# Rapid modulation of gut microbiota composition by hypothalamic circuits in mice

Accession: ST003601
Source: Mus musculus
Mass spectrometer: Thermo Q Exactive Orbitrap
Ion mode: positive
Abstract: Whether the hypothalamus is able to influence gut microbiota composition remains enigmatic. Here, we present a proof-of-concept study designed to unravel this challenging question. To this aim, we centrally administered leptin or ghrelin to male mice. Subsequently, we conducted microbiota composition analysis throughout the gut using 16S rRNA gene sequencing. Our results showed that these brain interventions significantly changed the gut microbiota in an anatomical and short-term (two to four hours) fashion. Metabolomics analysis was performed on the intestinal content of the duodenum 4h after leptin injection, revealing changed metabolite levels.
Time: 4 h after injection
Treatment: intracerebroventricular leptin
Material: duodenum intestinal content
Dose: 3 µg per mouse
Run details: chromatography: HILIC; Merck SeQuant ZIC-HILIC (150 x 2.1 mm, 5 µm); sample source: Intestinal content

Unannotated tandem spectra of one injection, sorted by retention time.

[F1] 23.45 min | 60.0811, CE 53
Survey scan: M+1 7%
(60.0448 74)
(60.0559 17)
(60.0811 999)

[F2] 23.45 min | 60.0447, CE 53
(60.0447 65)
(60.0560 20)
(60.0811 999)

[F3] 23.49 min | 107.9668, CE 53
(62.9999 735)
(64.9748 704)
(92.0028 999)

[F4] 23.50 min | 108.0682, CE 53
(71.7172 790)
(103.0284 999)

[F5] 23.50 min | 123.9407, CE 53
(54.9319 199)
(59.0680 300)
(77.0912 999)
(81.0574 262)

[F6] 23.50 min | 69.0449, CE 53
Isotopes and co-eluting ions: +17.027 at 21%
(64.0512 17)
(69.0449 999)

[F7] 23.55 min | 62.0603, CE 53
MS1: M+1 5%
(57.6946 183)
(62.0604 999)

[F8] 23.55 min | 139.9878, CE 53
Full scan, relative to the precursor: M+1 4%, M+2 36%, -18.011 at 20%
(60.6298 544)
(90.8125 579)
(92.0013 999)

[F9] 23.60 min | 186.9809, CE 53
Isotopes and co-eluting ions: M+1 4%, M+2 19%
(50.1436 394)
(51.1957 520)
(51.6670 465)
(65.7625 521)
(70.0651 676)
(83.6919 470)
(92.0031 999)
(145.2407 523)

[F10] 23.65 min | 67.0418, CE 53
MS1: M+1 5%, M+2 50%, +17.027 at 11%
(51.8399 834)
(55.0016 994)
(65.4700 999)

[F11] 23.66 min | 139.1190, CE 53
(65.2140 163)
(80.6088 162)
(90.6401 201)
(92.0028 211)
(92.1103 999)
(126.5098 196)

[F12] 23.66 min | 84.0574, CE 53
(56.0498 999)

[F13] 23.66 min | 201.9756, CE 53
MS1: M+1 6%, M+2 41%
(50.2781 858)
(60.3096 727)
(60.6157 833)
(68.8164 839)
(98.9833 858)
(174.0206 906)
(176.0822 999)

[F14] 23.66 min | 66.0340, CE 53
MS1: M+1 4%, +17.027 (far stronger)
(55.0450 39)
(55.1489 34)
(59.0089 44)
(66.0341 999)

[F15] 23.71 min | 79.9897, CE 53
(52.2037 957)
(54.1257 819)
(60.7308 959)
(60.7924 942)
(61.2158 963)
(63.0939 999)
(63.7857 953)

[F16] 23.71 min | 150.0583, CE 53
(56.0498 812)
(61.0109 999)
(94.9962 193)
(104.0529 436)
(133.0322 363)

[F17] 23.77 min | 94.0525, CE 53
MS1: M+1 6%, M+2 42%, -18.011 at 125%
(51.9073 539)
(52.0185 698)
(53.0263 668)
(65.0462 735)
(92.0030 999)

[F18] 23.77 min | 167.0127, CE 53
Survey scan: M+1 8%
(51.1961 386)
(52.4226 349)
(61.5830 347)
(64.3881 379)
(71.8205 323)
(78.9859 339)
(81.5764 386)
(121.0841 999)
(141.6272 445)
(155.9221 424)

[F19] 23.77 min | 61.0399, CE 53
(50.2168 99)
(58.0556 112)
(61.0400 999)

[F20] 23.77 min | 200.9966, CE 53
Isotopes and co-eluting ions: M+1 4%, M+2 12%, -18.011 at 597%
(59.9304 738)
(67.0240 424)
(92.0033 999)
(98.1355 459)
(161.0059 532)

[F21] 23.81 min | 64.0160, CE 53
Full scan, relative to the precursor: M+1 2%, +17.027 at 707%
(51.3139 312)
(59.5127 337)
(60.5915 390)
(64.0184 999)

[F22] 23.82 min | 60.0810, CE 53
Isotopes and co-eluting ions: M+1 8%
(60.0447 58)
(60.0560 12)
(60.0811 999)

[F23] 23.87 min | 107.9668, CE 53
(62.9999 904)
(78.0418 824)
(92.0026 999)

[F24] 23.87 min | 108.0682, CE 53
(62.9998 963)
(96.9454 999)

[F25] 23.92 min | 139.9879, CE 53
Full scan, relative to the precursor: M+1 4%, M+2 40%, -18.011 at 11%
(76.1584 645)
(79.2723 724)
(81.5500 650)
(92.0042 999)
(94.3739 693)
(95.2668 739)
(116.9722 702)

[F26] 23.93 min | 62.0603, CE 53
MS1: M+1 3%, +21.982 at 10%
(62.0603 999)

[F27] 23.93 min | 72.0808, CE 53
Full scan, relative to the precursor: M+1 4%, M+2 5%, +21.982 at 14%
(57.0577 135)
(72.0809 999)

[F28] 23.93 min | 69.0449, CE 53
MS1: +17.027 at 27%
(50.9435 18)
(53.6130 17)
(57.6629 17)
(69.0449 999)

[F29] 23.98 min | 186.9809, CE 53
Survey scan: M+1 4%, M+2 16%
(62.6354 563)
(70.0653 864)
(75.6391 599)
(78.5187 594)
(86.7101 705)
(90.3960 705)
(92.0039 999)
(116.1699 726)
(129.4996 674)

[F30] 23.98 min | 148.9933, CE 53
(50.6821 739)
(61.6686 763)
(61.8373 928)
(64.9581 891)
(73.2772 985)
(100.2986 999)
(124.7290 847)
(140.9008 833)

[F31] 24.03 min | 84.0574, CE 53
(56.0497 999)
(82.1130 746)
(84.0560 802)

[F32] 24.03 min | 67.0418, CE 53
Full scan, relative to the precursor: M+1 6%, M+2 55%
(53.6327 811)
(58.6160 999)
(61.2285 934)

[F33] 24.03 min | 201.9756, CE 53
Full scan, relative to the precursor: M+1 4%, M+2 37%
(51.3705 786)
(54.0962 767)
(54.2614 857)
(56.1602 754)
(58.4593 848)
(72.1007 916)
(75.5985 860)
(85.1441 859)
(92.0019 999)
(184.2688 995)

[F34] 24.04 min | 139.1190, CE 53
(72.7292 290)
(84.4067 291)
(92.1105 999)
(92.1456 372)
(93.0466 337)
(107.0466 330)
(133.3298 354)

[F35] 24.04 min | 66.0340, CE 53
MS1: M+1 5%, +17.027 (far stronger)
(53.0028 47)
(62.0433 43)
(66.0341 999)

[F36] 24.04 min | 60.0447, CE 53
(60.0447 62)
(60.0560 17)
(60.0811 999)

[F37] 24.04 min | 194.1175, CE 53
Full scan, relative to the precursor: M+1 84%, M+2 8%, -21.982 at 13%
(56.9811 130)
(58.0655 170)
(79.0547 188)
(91.0544 151)
(92.0027 297)
(95.0488 226)
(98.9298 153)
(107.0492 999)
(135.0441 722)
(194.1183 655)

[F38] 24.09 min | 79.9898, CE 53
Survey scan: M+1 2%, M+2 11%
(52.0185 999)
(69.9685 818)
(78.4065 879)

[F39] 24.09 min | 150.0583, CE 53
(54.0234 180)
(56.0498 933)
(61.0109 999)
(104.0527 695)
(120.0434 211)
(133.0315 491)

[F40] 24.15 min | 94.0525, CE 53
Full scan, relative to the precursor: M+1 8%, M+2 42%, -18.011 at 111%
(52.0185 999)
(55.4689 926)
(57.1087 817)
(71.1975 912)
(92.0022 965)
